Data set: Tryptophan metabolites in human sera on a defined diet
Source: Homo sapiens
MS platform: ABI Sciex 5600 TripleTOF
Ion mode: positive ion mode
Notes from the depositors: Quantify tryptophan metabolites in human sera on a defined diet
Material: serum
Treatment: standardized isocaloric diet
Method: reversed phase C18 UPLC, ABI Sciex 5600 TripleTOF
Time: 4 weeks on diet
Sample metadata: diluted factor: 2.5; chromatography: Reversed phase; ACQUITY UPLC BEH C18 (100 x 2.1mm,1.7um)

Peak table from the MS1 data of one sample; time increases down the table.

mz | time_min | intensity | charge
156.118 | 1.96 | 1.3e2 | -
125.073 | 1.96 | 1.3e2 | -
138.067 | 1.96 | 1.3e2 | -
142.100 | 1.96 | 1.3e2 | -
138.105 | 1.96 | 1.1e2 | -
327.116 | 1.96 | 1.1e2 | -
95.093 | 1.96 | 1.1e2 | -
119.098 | 1.96 | 9.4e1 | -
202.129 | 1.96 | 9.4e1 | -
142.066 | 1.96 | 9.3e1 | -
109.110 | 1.96 | 9.2e1 | -
131.094 | 1.96 | 8.9e1 | -
110.972 | 1.96 | 8.2e1 | -
184.116 | 1.96 | 8.1e1 | -
103.048 | 1.96 | 7.3e1 | -
109.912 | 1.96 | 6.8e1 | -
196.120 | 1.96 | 6.7e1 | -
110.018 | 1.96 | 6.3e1 | -
148.052 | 1.96 | 4.4e1 | -
105.043 | 1.96 | 3.7e1 | -
162.074 | 2.00 | 2.6e2 | -
136.088 | 2.03 | 3.7e2 | -
183.071 | 2.03 | 3.2e2 | -
146.073 | 2.03 | 2.9e2 | -
94.073 | 2.03 | 2.8e2 | -
98.992 | 2.03 | 2.5e2 | -
174.073 | 2.03 | 1.8e2 | -
234.117 | 2.03 | 1.8e2 | -
164.086 | 2.03 | 1.7e2 | -
283.860 | 2.03 | 1.5e2 | -
297.118 | 2.03 | 1.4e2 | -
146.040 | 2.03 | 1.3e2 | -
153.068 | 2.03 | 1.3e2 | -
351.343 | 2.03 | 1.3e2 | -
176.947 | 2.03 | 1.2e2 | -
385.350 | 2.03 | 1.2e2 | -
145.046 | 2.03 | 1.0e2 | -
85.108 | 2.03 | 8.6e1 | -
137.936 | 2.03 | 7.4e1 | -
229.239 | 2.03 | 7.1e1 | -
135.093 | 2.03 | 6.1e1 | -
175.093 | 2.03 | 5.4e1 | -
169.078 | 2.03 | 4.8e1 | -
256.292 | 2.03 | 4.2e1 | -
120.056 | 2.07 | 1.0e2 | -
134.083 | 2.07 | 6.3e1 | -
197.150 | 2.07 | 6.2e1 | -
241.279 | 2.11 | 4.0e2 | -
217.131 | 2.11 | 3.2e2 | -
203.074 | 2.11 | 3.0e2 | -
173.096 | 2.11 | 2.8e2 | -
335.166 | 2.11 | 1.9e2 | -
144.080 | 2.11 | 1.8e2 | -
111.974 | 2.11 | 1.7e2 | -
126.971 | 2.11 | 1.6e2 | -
355.151 | 2.11 | 1.6e2 | -
253.208 | 2.11 | 1.6e2 | -
190.126 | 2.11 | 1.6e2 | -
125.998 | 2.11 | 1.5e2 | -
280.129 | 2.11 | 1.5e2 | -
158.038 | 2.11 | 1.5e2 | -
185.114 | 2.11 | 1.3e2 | -
151.127 | 2.11 | 1.3e2 | -
141.083 | 2.11 | 1.2e2 | -
153.106 | 2.11 | 1.2e2 | -
115.097 | 2.11 | 1.2e2 | -
170.134 | 2.11 | 1.1e2 | -
199.192 | 2.11 | 1.1e2 | -
293.890 | 2.11 | 1.0e2 | -
118.950 | 2.11 | 9.9e1 | -
132.978 | 2.11 | 9.5e1 | -
289.170 | 2.11 | 9.0e1 | -
172.994 | 2.11 | 8.9e1 | -
175.133 | 2.11 | 8.9e1 | -
223.087 | 2.11 | 8.4e1 | -
104.079 | 2.11 | 6.9e1 | -
146.952 | 2.11 | 6.8e1 | -
174.130 | 2.11 | 6.5e1 | -
174.096 | 2.11 | 6.4e1 | -
155.018 | 2.15 | 2.4e2 | -
157.982 | 2.15 | 2.0e2 | -
189.029 | 2.15 | 1.9e2 | -
192.053 | 2.15 | 1.4e2 | -
100.965 | 2.15 | 1.2e2 | -
206.998 | 2.15 | 8.2e1 | -
180.083 | 2.15 | 8.2e1 | -
112.049 | 2.15 | 5.4e1 | -
190.105 | 2.15 | 4.0e1 | -
128.048 | 2.15 | 3.9e1 | -
247.989 | 2.19 | 1.1e2 | -
200.094 | 2.19 | 1.0e2 | -
129.983 | 2.19 | 1.0e2 | -
210.954 | 2.19 | 7.1e1 | -
159.129 | 2.19 | 7.1e1 | -
107.058 | 2.23 | 5.7e2 | -
188.088 | 2.23 | 5.0e2 | -
165.584 | 2.23 | 4.5e2 | -
119.719 | 2.23 | 4.5e2 | -
93.077 | 2.23 | 3.2e2 | -
91.062 | 2.23 | 2.4e2 | -
79.059 | 2.23 | 2.0e2 | -
77.044 | 2.23 | 1.8e2 | -
105.079 | 2.23 | 1.3e2 | -
77.019 | 2.23 | 1.1e2 | -
50.017 | 2.23 | 9.3e1 | -
202.971 | 2.23 | 7.2e1 | -
175.025 | 2.26 | 3.8e2 | -
163.126 | 2.26 | 1.4e2 | -
101.973 | 2.26 | 1.4e2 | -
183.130 | 2.26 | 1.3e2 | -
100.049 | 2.26 | 9.7e1 | -
121.038 | 2.26 | 8.2e1 | -
123.092 | 2.26 | 5.7e1 | -
282.151 | 2.38 | 2.5e2 | -
86.103 | 2.38 | 2.2e2 | -
279.165 | 2.38 | 1.7e2 | -
101.068 | 2.38 | 1.6e2 | -
211.082 | 2.38 | 1.0e2 | -
230.127 | 2.38 | 9.5e1 | -
209.960 | 2.38 | 6.2e1 | -
247.156 | 2.42 | 7.5e2 | 1
149.106 | 2.42 | 2.1e2 | -
236.965 | 2.42 | 2.0e2 | -
64.002 | 2.42 | 1.8e2 | -
141.003 | 2.42 | 1.6e2 | -
128.079 | 2.42 | 1.4e2 | -
135.939 | 2.42 | 7.9e1 | -
111.053 | 2.42 | 7.9e1 | -
109.037 | 2.42 | 7.5e1 | -
191.956 | 2.42 | 6.9e1 | -
255.261 | 2.42 | 5.1e1 | -
140.976 | 2.42 | 4.9e1 | -
125.997 | 2.42 | 3.9e1 | -
117.945 | 2.46 | 7.3e2 | -
262.067 | 2.46 | 6.7e2 | -
145.944 | 2.46 | 5.4e2 | -
97.975 | 2.46 | 4.4e2 | -
225.282 | 2.46 | 4.0e2 | -
143.973 | 2.46 | 3.9e2 | 1
99.977 | 2.46 | 2.9e2 | -
156.982 | 2.46 | 2.8e2 | -
159.978 | 2.46 | 2.7e2 | -
151.076 | 2.46 | 2.6e2 | -
123.066 | 2.46 | 2.6e2 | -
203.073 | 2.46 | 2.5e2 | -
297.292 | 2.46 | 2.0e2 | -
234.007 | 2.46 | 1.8e2 | -
202.974 | 2.46 | 1.7e2 | -
201.977 | 2.46 | 1.6e2 | -
139.088 | 2.46 | 1.6e2 | -
171.097 | 2.46 | 1.4e2 | -
172.995 | 2.46 | 1.4e2 | -
118.952 | 2.46 | 1.3e2 | -
126.066 | 2.46 | 1.3e2 | -
275.920 | 2.46 | 1.2e2 | -
167.934 | 2.46 | 1.2e2 | -
381.326 | 2.46 | 1.2e2 | -
174.129 | 2.46 | 1.1e2 | -
253.209 | 2.46 | 1.1e2 | -
270.309 | 2.46 | 1.1e2 | -
197.148 | 2.46 | 1.1e2 | -
255.188 | 2.46 | 1.1e2 | -
147.127 | 2.46 | 1.1e2 | -
186.132 | 2.46 | 1.0e2 | -
257.276 | 2.46 | 1.0e2 | -
108.053 | 2.46 | 9.8e1 | -
372.144 | 2.46 | 9.8e1 | -
116.985 | 2.46 | 9.5e1 | -
153.070 | 2.46 | 9.2e1 | -
141.082 | 2.46 | 8.6e1 | -
125.071 | 2.46 | 7.3e1 | -
185.946 | 2.46 | 6.9e1 | -
174.094 | 2.46 | 6.0e1 | -
101.948 | 2.46 | 5.9e1 | -
83.067 | 2.46 | 5.6e1 | -
128.044 | 2.46 | 5.0e1 | -
111.018 | 2.46 | 4.3e1 | -
279.129 | 2.49 | 2.8e2 | -
110.018 | 2.49 | 1.0e2 | -
140.001 | 2.49 | 1.0e2 | -
74.065 | 2.49 | 7.0e1 | -
152.081 | 2.49 | 6.3e1 | -
102.022 | 2.49 | 5.8e1 | -
85.948 | 2.49 | 4.8e1 | -
68.998 | 2.49 | 4.6e1 | -
173.147 | 2.53 | 1.3e2 | -
126.981 | 2.53 | 1.1e2 | -
131.942 | 2.53 | 9.7e1 | -
242.281 | 2.53 | 7.6e1 | -
102.063 | 2.53 | 5.0e1 | -
185.100 | 2.57 | 1.5e2 | -
258.916 | 2.57 | 9.7e1 | -
166.065 | 2.57 | 8.9e1 | -
113.044 | 2.57 | 7.8e1 | -
156.082 | 2.57 | 6.6e1 | -
104.079 | 2.57 | 5.0e1 | -
121.112 | 2.57 | 3.9e1 | -
69.038 | 2.57 | 2.9e1 | -
98.067 | 2.65 | 1.3e2 | -
70.070 | 2.65 | 7.6e1 | -
